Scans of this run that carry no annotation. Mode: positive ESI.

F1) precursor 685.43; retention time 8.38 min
# Peak m/z;norm. int.
162.95;162
202.82;130
226.96;133
247.15;139
249.11;145
276.10;127
346.14;148
369.80;159
385.28;159
390.80;156
434.80;165
536.80;145
549.22;156
574.82;142
611.52;133
630.74;130
683.11;217
683.40;151
683.46;180
683.62;165
685.44;999
685.55;142

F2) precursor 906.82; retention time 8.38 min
# Peak m/z;norm. int.
127.70;212
134.99;200
155.56;200
158.96;501
184.08;200
226.95;999
226.99;188
256.10;192
267.99;231
269.07;223
334.85;212
362.93;364
363.94;231
389.20;184
430.91;235
524.84;219
538.83;223
560.34;192
703.91;200
836.61;204
871.14;192
903.66;188

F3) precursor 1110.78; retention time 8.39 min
# Peak m/z;norm. int.
50.29;153
119.09;199
222.61;164
226.95;999
238.98;220
242.92;156
294.94;213
321.17;210
362.93;345
413.06;206
421.15;153
430.92;402
431.30;185
431.93;185
566.90;309
656.77;171
681.81;167
805.69;160
826.69;181
841.74;171
847.74;164
894.74;188

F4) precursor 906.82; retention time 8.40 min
# Peak m/z;norm. int.
96.72;89
158.96;240
226.95;999
227.00;99
227.03;93
227.95;91
294.94;202
299.04;89
329.22;121
362.93;317
366.91;89
401.23;93
415.28;93
427.31;85
430.91;208
434.93;91
498.90;149
578.47;95
636.80;115
660.76;97
787.49;99
877.76;117

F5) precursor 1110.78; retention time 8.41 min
# Peak m/z;norm. int.
127.45;205
226.95;999
251.10;215
294.94;229
333.14;210
362.92;290
362.98;247
364.93;285
430.91;481
498.92;345
499.90;191
546.81;196
566.88;210
597.81;219
633.71;215
634.86;215
647.11;215
702.86;318
770.83;229
792.82;210
868.20;210
904.74;196

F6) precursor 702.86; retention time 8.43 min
# Peak m/z;norm. int.
46.68;158
71.26;151
135.02;154
158.96;926
222.16;170
226.95;999
227.95;142
228.96;158
277.18;151
295.92;142
298.91;176
301.16;148
418.33;151
430.86;192
506.79;148
543.81;148
661.95;211
669.92;154
672.96;158
700.53;151
701.14;167
702.48;192

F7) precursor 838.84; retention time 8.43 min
# Peak m/z;norm. int.
58.15;125
132.16;112
158.97;300
159.00;128
179.07;116
214.50;146
225.88;102
226.95;999
227.96;139
235.13;100
258.04;105
294.94;123
333.68;123
362.92;453
423.21;112
430.92;283
463.91;116
509.39;107
588.51;112
632.53;121
775.43;107
803.03;130

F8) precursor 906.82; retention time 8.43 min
# Peak m/z;norm. int.
110.89;126
125.94;131
158.97;446
169.15;109
226.95;999
249.15;104
250.17;126
273.14;136
283.27;107
294.94;359
301.22;114
362.93;274
427.13;114
430.92;223
566.90;102
730.44;107
732.88;107
767.74;109
788.49;114
847.72;107
864.84;114
875.05;107

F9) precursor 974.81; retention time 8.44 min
# Peak m/z;norm. int.
76.46;177
96.78;170
152.05;157
158.96;241
220.29;154
226.95;999
227.95;334
228.57;197
300.89;157
310.16;150
352.90;177
362.93;661
430.91;401
437.18;197
451.84;147
502.90;140
567.15;140
612.41;147
707.45;157
711.69;140
741.03;157
860.63;144

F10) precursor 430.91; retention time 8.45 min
# Peak m/z;norm. int.
50.10;459
90.97;378
143.09;468
158.02;441
158.96;999
160.83;333
172.11;405
175.08;423
184.89;369
226.96;414
310.95;441
311.30;297
331.17;378
334.15;315
353.31;387
371.29;441
373.23;423
373.37;477
375.20;342
385.18;297
429.25;324
429.32;378

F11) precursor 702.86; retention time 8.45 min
# Peak m/z;norm. int.
90.98;134
154.39;125
158.96;420
181.04;150
195.06;161
226.95;999
227.95;139
275.16;145
293.06;128
321.11;131
325.54;136
352.02;128
362.92;189
445.27;136
535.02;147
591.38;134
591.45;139
609.73;159
699.47;125
700.46;173
700.98;139
701.35;125

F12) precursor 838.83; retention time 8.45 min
# Peak m/z;norm. int.
47.94;111
109.90;78
119.30;97
158.97;155
162.94;92
226.95;999
235.09;100
275.13;113
277.18;90
279.16;78
301.21;94
333.16;94
357.23;80
362.92;356
422.26;92
430.29;111
447.26;78
489.35;88
492.33;84
648.42;84
773.02;84
836.90;94

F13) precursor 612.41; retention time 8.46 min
# Peak m/z;norm. int.
131.77;130
131.95;143
135.00;177
163.08;150
235.12;140
267.12;143
273.17;160
289.14;177
298.90;140
404.31;198
469.34;147
489.40;143
535.31;167
543.40;143
562.39;181
576.40;177
609.33;228
609.43;136
609.77;201
610.72;215
612.41;999
612.54;133

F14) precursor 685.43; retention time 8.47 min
# Peak m/z;norm. int.
123.04;79
129.81;77
134.39;62
209.08;65
225.04;62
244.07;62
301.22;65
323.29;70
359.02;63
418.35;71
486.36;63
532.39;79
545.42;85
555.89;77
598.43;73
635.42;83
662.42;86
670.44;83
682.59;74
683.60;98
683.78;80
685.44;999

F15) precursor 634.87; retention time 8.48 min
# Peak m/z;norm. int.
94.08;198
147.12;151
158.97;489
195.12;165
226.95;999
229.16;143
231.09;162
243.09;187
309.07;154
313.20;220
321.17;140
367.15;151
395.17;143
421.27;162
434.28;147
484.29;140
496.77;165
536.17;151
611.41;147
632.27;151
634.92;191
634.95;195

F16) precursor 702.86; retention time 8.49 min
# Peak m/z;norm. int.
73.66;225
101.10;211
112.01;244
124.09;235
151.15;244
158.96;990
162.94;206
163.94;206
184.90;225
195.80;333
226.95;999
311.19;197
395.72;216
421.21;235
430.92;216
587.46;244
635.43;253
659.69;206
669.96;211
699.47;235
700.59;206
700.72;244

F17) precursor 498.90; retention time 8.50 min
# Peak m/z;norm. int.
54.01;191
82.86;181
139.06;207
158.96;999
162.94;229
184.89;181
190.93;197
226.95;383
253.13;175
255.13;181
282.75;234
285.71;165
285.83;175
301.20;361
324.24;218
329.20;170
349.16;330
389.18;234
431.28;234
496.33;351
496.82;239
497.32;191

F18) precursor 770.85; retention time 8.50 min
# Peak m/z;norm. int.
82.15;86
136.12;86
158.96;140
176.02;94
210.84;88
226.95;999
228.98;84
294.92;92
301.21;90
362.92;195
384.84;105
406.80;84
432.93;94
465.66;88
496.84;94
523.83;101
571.52;86
614.13;83
672.61;83
744.85;90
770.51;86
770.66;112

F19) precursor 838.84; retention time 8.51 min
# Peak m/z;norm. int.
64.19;109
158.96;446
226.01;112
226.95;999
265.15;121
278.18;114
294.94;180
362.93;546
363.93;135
371.15;109
409.19;102
430.91;197
432.91;109
498.98;104
558.86;119
703.51;119
751.68;116
777.55;109
835.54;104
835.68;119
835.73;109
837.22;112

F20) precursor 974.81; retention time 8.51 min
# Peak m/z;norm. int.
78.07;109
146.07;132
148.17;109
158.96;172
204.50;104
226.95;999
226.99;130
227.95;98
268.98;124
295.11;109
310.13;96
311.29;96
353.26;100
357.14;102
362.93;371
363.93;100
430.91;232
498.88;217
498.91;104
567.83;96
625.82;98
719.51;96

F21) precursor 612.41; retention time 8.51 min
# Peak m/z;norm. int.
90.92;147
118.01;135
138.07;129
158.97;147
202.01;120
203.10;120
244.13;129
263.12;132
280.90;159
331.20;126
337.88;123
344.86;156
388.87;126
520.82;123
567.34;135
578.36;156
593.96;144
609.41;276
609.77;138
610.40;174
612.41;999
612.48;156

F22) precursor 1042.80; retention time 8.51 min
# Peak m/z;norm. int.
48.05;265
78.87;248
91.98;265
159.00;287
196.93;281
226.95;999
227.96;254
283.78;260
294.94;248
331.13;304
338.63;337
362.93;977
363.95;243
375.31;276
430.91;844
437.18;254
438.18;254
498.91;309
530.80;331
566.90;364
819.75;309
879.70;281

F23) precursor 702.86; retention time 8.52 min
# Peak m/z;norm. int.
90.98;107
137.11;100
148.01;98
158.96;844
163.16;113
171.37;150
226.11;124
226.30;107
226.95;999
227.96;159
302.21;118
307.20;135
314.96;104
331.23;118
334.87;124
362.93;183
456.68;102
497.30;118
582.90;115
680.41;102
685.44;118
700.97;157

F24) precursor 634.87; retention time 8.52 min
# Peak m/z;norm. int.
52.64;86
57.34;88
140.37;102
158.96;184
159.98;80
226.15;92
226.74;82
226.95;999
226.99;86
227.70;78
227.95;80
246.93;92
294.93;119
361.28;76
381.00;100
382.83;88
388.13;88
535.41;94
582.05;90
590.89;84
631.54;86
634.93;98

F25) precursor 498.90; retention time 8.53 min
# Peak m/z;norm. int.
71.11;286
90.33;280
90.98;543
117.16;298
145.37;345
148.45;286
158.96;999
158.99;275
159.98;304
162.94;286
172.15;269
226.95;946
227.95;257
230.92;257
293.12;228
298.91;280
366.91;251
464.25;257
496.31;579
496.84;292
497.38;234
499.29;339

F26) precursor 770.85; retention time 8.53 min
# Peak m/z;norm. int.
58.02;123
60.35;97
76.15;103
89.99;95
149.09;112
158.61;88
158.97;293
190.63;103
226.95;999
227.96;95
301.21;99
353.70;93
362.93;142
373.21;93
375.17;101
478.90;95
574.41;99
629.56;95
700.49;108
707.48;123
768.16;101
768.72;155

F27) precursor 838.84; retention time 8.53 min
# Peak m/z;norm. int.
50.18;81
118.18;74
149.07;73
158.96;340
190.13;105
205.12;74
226.95;999
227.00;128
294.94;141
302.23;76
347.23;97
362.93;248
363.93;78
370.98;73
430.91;112
441.81;79
467.38;81
566.92;87
587.87;76
685.54;74
753.60;76
760.16;97

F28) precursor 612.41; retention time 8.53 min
# Peak m/z;norm. int.
99.10;172
131.96;193
135.00;298
152.88;218
153.95;172
158.98;235
226.95;168
273.16;185
299.06;185
359.55;201
423.27;193
452.25;185
458.86;172
515.45;185
542.85;180
576.37;222
579.34;193
598.34;235
609.75;248
612.06;189
612.42;999
612.50;172

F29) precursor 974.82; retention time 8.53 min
# Peak m/z;norm. int.
94.26;162
94.30;166
158.97;177
174.37;189
226.95;999
227.95;162
228.96;226
362.91;313
363.91;241
363.94;234
378.28;158
428.31;177
430.91;415
432.91;302
433.93;173
447.21;162
454.87;196
486.27;166
498.89;241
504.30;181
745.22;177
957.00;170

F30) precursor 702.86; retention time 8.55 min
# Peak m/z;norm. int.
140.99;106
146.92;108
151.07;104
158.96;898
171.22;114
191.03;122
226.95;999
227.04;104
228.95;158
230.93;116
264.86;102
294.93;104
312.90;100
362.94;207
371.24;100
390.28;106
434.89;112
545.38;102
625.11;126
649.41;120
676.91;104
699.48;106

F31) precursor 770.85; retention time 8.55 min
# Peak m/z;norm. int.
90.97;126
131.08;143
136.91;121
146.04;149
155.42;121
158.96;589
177.78;132
203.29;129
221.52;123
226.95;999
243.94;123
252.87;126
288.91;135
296.86;166
335.30;154
362.94;135
607.48;154
641.59;126
662.14;132
726.68;123
735.46;152
747.82;126

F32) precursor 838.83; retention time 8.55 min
# Peak m/z;norm. int.
122.59;93
123.54;94
158.96;296
192.18;82
216.92;98
222.72;87
226.95;999
227.22;84
227.95;162
271.15;98
277.18;105
294.93;138
294.97;89
362.93;334
371.23;96
383.92;94
573.81;122
588.89;82
593.36;82
628.61;85
835.34;89
838.64;102

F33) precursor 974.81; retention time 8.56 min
# Peak m/z;norm. int.
109.10;124
113.23;119
155.66;142
158.96;284
176.96;132
211.12;132
226.95;999
227.95;126
230.93;134
281.09;126
287.12;129
294.94;132
298.91;157
308.73;119
362.92;534
421.22;124
430.91;305
556.35;126
579.13;147
631.16;119
659.66;134
802.03;116

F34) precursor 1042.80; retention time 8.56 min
# Peak m/z;norm. int.
79.68;212
84.19;223
120.03;274
142.03;305
157.38;233
158.97;399
175.02;269
216.93;217
226.95;999
235.12;295
265.96;212
294.94;238
301.20;212
337.17;243
362.93;461
388.84;212
430.92;326
431.91;254
431.96;295
463.82;228
498.90;248
560.78;238

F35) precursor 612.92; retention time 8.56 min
# Peak m/z;norm. int.
123.04;401
141.96;495
158.97;504
164.93;523
191.03;383
226.96;579
230.92;439
261.23;420
270.11;401
297.35;430
302.89;401
324.91;401
339.23;551
491.27;383
514.52;401
609.44;430
610.04;485
610.33;476
610.71;588
611.41;765
612.53;411
612.91;999

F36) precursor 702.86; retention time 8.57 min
# Peak m/z;norm. int.
57.64;119
66.54;133
124.01;140
127.76;128
135.01;108
158.96;738
162.95;124
226.95;999
294.94;110
352.89;115
364.92;115
376.90;115
422.22;108
434.79;122
436.95;117
516.83;110
591.38;162
677.12;115
684.22;117
685.40;124
687.70;119
699.63;178

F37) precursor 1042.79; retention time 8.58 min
# Peak m/z;norm. int.
107.90;146
157.74;131
158.69;131
158.96;295
181.90;174
226.51;131
226.95;999
335.15;137
354.39;137
362.93;216
362.97;268
404.29;149
409.03;134
430.91;490
434.88;152
498.89;201
498.92;204
518.32;140
586.88;128
672.29;158
721.62;149
970.22;149

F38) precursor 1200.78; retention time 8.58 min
# Peak m/z;norm. int.
135.00;306
149.07;326
219.18;293
226.95;599
226.98;333
252.57;300
329.03;253
330.24;260
378.91;273
449.99;453
451.05;260
601.18;320
685.44;246
861.31;253
868.38;433
874.83;320
884.02;286
940.82;273
1174.98;253
1176.93;346
1200.48;260
1200.76;999

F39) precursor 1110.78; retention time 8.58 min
# Peak m/z;norm. int.
53.67;159
156.49;155
158.97;159
199.16;173
226.95;999
267.07;187
294.92;265
358.13;152
362.92;636
368.78;152
415.28;166
430.91;508
434.89;173
498.89;279
505.36;166
566.90;173
570.78;152
595.77;244
760.99;155
769.63;169
783.59;194
791.77;155

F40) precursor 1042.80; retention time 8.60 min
# Peak m/z;norm. int.
91.25;161
158.96;189
215.51;142
226.95;999
241.95;142
301.21;139
362.92;605
430.30;148
430.91;343
431.92;167
472.99;170
495.36;135
498.91;381
498.97;139
500.88;164
509.41;145
523.66;170
561.78;151
634.87;148
702.86;151
742.71;139
782.74;158

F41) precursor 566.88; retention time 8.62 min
# Peak m/z;norm. int.
45.60;133
54.02;199
54.50;180
92.70;164
116.08;137
123.50;180
148.27;211
153.05;176
158.97;999
162.94;164
185.89;191
224.97;144
226.95;937
364.90;176
434.95;176
442.85;156
443.31;207
446.59;156
556.17;148
563.38;140
563.44;148
565.37;300

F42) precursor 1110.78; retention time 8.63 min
# Peak m/z;norm. int.
49.57;199
158.96;256
226.95;999
362.92;389
402.98;265
409.82;243
430.92;279
442.54;203
498.90;248
541.50;208
551.22;217
635.91;199
642.81;252
666.29;221
702.82;199
727.80;230
747.54;234
772.76;217
776.65;190
846.70;256
892.67;203
917.88;195

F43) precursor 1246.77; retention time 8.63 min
# Peak m/z;norm. int.
105.54;315
119.07;279
161.04;315
165.12;260
183.06;315
226.95;999
227.97;315
267.19;303
270.98;351
334.28;254
362.93;520
430.91;630
550.91;303
566.90;266
569.21;260
572.49;260
659.36;303
702.87;272
770.84;272
877.25;297
928.32;303
1104.85;321

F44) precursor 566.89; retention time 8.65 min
# Peak m/z;norm. int.
73.53;168
90.98;192
107.70;196
128.00;184
129.10;216
158.96;783
162.96;180
175.14;180
179.11;168
211.63;200
226.27;200
226.95;999
230.93;212
309.13;176
317.19;176
322.87;180
351.07;168
366.78;196
385.24;168
484.22;204
485.36;176
523.31;192

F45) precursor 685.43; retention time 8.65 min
# Peak m/z;norm. int.
60.15;139
109.25;160
120.99;170
187.62;145
195.08;139
200.95;154
213.01;148
235.14;136
245.04;151
277.56;200
321.25;170
425.82;142
453.85;139
532.84;148
612.40;197
614.58;157
633.40;173
650.42;154
682.12;163
683.64;213
685.44;999
685.81;166

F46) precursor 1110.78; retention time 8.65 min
# Peak m/z;norm. int.
105.97;208
119.73;141
158.97;279
226.95;999
270.98;126
294.94;178
305.78;129
360.85;129
362.91;371
367.10;126
430.92;251
485.24;138
498.90;408
502.91;141
547.39;153
554.82;129
564.80;156
566.88;218
639.81;199
770.87;132
841.66;147
1108.72;135

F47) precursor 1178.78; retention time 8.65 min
# Peak m/z;norm. int.
110.02;195
129.02;229
158.97;394
160.26;178
162.45;212
226.95;999
253.55;207
259.17;182
271.00;174
287.17;212
301.71;203
359.90;165
362.92;174
362.93;165
430.93;330
540.87;237
588.89;220
634.88;216
775.97;178
862.20;174
891.44;186
1013.12;199

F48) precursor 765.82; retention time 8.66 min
# Peak m/z;norm. int.
101.75;229
110.10;206
158.97;243
226.95;999
235.02;211
258.04;188
284.85;225
294.94;188
353.03;188
362.93;302
437.20;289
493.40;188
494.84;188
503.32;197
556.84;188
565.24;188
664.39;215
678.78;192
729.55;252
745.84;229
762.85;220
765.52;339

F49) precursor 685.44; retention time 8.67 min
# Peak m/z;norm. int.
140.36;164
144.93;174
164.09;147
207.06;147
208.95;147
235.11;180
265.97;144
331.26;147
385.24;167
415.31;164
442.81;157
629.53;183
650.43;164
650.91;177
654.46;183
682.46;183
682.79;164
683.01;200
683.42;151
683.57;177
685.44;999
685.53;147

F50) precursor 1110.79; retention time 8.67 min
# Peak m/z;norm. int.
92.22;241
161.95;251
226.95;999
273.04;236
294.96;226
352.89;251
357.16;301
362.93;231
371.12;251
379.92;241
430.91;552
483.16;251
498.91;336
499.48;236
555.11;316
566.88;587
642.58;221
668.79;226
691.49;246
697.61;271
722.66;321
740.71;246

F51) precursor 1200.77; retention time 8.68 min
# Peak m/z;norm. int.
118.74;300
127.12;407
158.96;292
206.15;399
226.95;945
320.87;307
328.47;323
428.71;315
592.84;346
602.86;315
638.95;300
741.24;307
838.51;346
838.82;346
857.56;292
882.89;307
914.17;407
919.21;422
921.02;292
1000.70;330
1184.22;399
1200.80;999

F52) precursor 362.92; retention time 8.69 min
# Peak m/z;norm. int.
83.67;272
90.98;363
149.04;188
158.96;999
178.14;253
226.96;285
268.31;208
297.13;84
363.20;266

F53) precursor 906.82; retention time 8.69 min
# Peak m/z;norm. int.
52.03;90
58.05;90
128.26;94
130.01;92
135.01;108
158.97;172
171.00;98
179.11;113
226.95;999
275.81;106
294.95;98
298.99;111
354.89;94
362.93;539
363.94;117
366.92;90
430.93;170
436.22;111
498.91;100
503.30;90
556.38;88
774.65;92

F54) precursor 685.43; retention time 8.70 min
# Peak m/z;norm. int.
90.98;165
154.61;158
158.97;190
165.16;179
175.03;161
213.11;208
226.95;147
235.10;165
335.39;158
360.80;172
404.24;186
420.30;236
445.26;165
488.83;175
532.79;183
554.47;226
556.43;172
596.53;172
622.77;150
630.48;168
663.13;236
685.43;999

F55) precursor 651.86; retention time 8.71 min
# Peak m/z;norm. int.
74.67;983
90.98;634
103.48;872
139.36;904
158.97;999
181.05;714
193.19;666
203.18;745
213.40;698
226.12;634
226.26;761
243.97;650
255.09;761
310.92;793
311.15;666
311.21;682
330.90;761
331.06;729
496.83;650
504.96;666
634.19;682
649.49;729

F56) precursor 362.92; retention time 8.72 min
# Peak m/z;norm. int.
76.96;52
90.95;593
107.09;479
112.02;343
119.08;354
121.03;520
122.08;406
149.02;416
158.96;999
226.95;458
361.24;364

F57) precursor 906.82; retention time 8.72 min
# Peak m/z;norm. int.
69.10;107
71.78;90
143.54;82
158.97;193
170.49;101
185.02;86
189.24;92
215.13;86
226.95;999
294.93;191
302.14;88
308.18;88
362.93;187
363.88;97
363.93;131
430.91;212
430.96;197
515.43;86
524.84;86
678.79;114
700.68;84
704.40;86

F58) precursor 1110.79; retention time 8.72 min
# Peak m/z;norm. int.
85.14;133
113.45;124
158.96;333
176.73;121
195.10;121
226.95;999
254.95;130
293.01;166
329.24;152
363.94;155
371.17;135
430.91;212
431.92;248
447.91;121
498.91;195
514.27;127
566.88;305
571.35;121
619.44;121
798.54;135
813.74;135
971.63;127

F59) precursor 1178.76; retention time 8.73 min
# Peak m/z;norm. int.
86.08;366
119.96;280
144.02;413
156.09;320
226.95;999
362.92;473
363.91;306
374.22;313
430.91;819
461.23;306
465.83;293
498.88;286
540.88;293
566.90;753
588.89;300
659.33;300
702.90;313
799.72;280
855.10;353
872.56;280
1026.17;280
1132.96;280

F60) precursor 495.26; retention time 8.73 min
# Peak m/z;norm. int.
48.99;305
58.31;259
90.98;150
155.02;212
156.15;217
158.96;999
162.95;160
170.20;259
221.11;197
223.14;280
225.04;285
226.95;326
308.92;176
312.88;228
318.80;259
357.14;171
365.34;212
383.30;176
492.25;171
492.37;155
493.33;202
495.26;223

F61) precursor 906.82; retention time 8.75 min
# Peak m/z;norm. int.
101.37;191
105.59;218
132.53;170
200.95;165
212.69;185
226.67;185
226.95;999
227.96;159
241.33;150
270.97;165
301.21;170
362.93;437
362.98;153
371.16;168
394.22;150
430.91;383
431.93;150
499.88;159
617.36;155
708.43;155
886.60;144
903.14;155

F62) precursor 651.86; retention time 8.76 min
# Peak m/z;norm. int.
67.70;361
158.97;999
222.92;361
227.97;361
252.87;520
283.26;353
308.99;445
335.26;344
348.94;353
352.85;369
402.88;395
422.83;386
489.84;411
577.37;395
584.90;353
585.91;369
595.43;411
620.97;395
633.08;344
648.42;462
649.46;361
649.81;470

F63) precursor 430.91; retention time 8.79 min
# Peak m/z;norm. int.
62.79;309
85.89;206
108.83;198
111.08;285
134.28;174
149.13;270
158.97;999
159.96;317
164.93;293
171.52;500
184.88;151
202.89;301
218.12;174
226.95;285
306.75;166
341.20;246
347.22;341
374.17;254
428.74;309
429.15;174
429.30;317
431.29;293

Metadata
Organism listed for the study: Actinomyces
Instrument: maXis
Project: ICBG Stuffs Upload
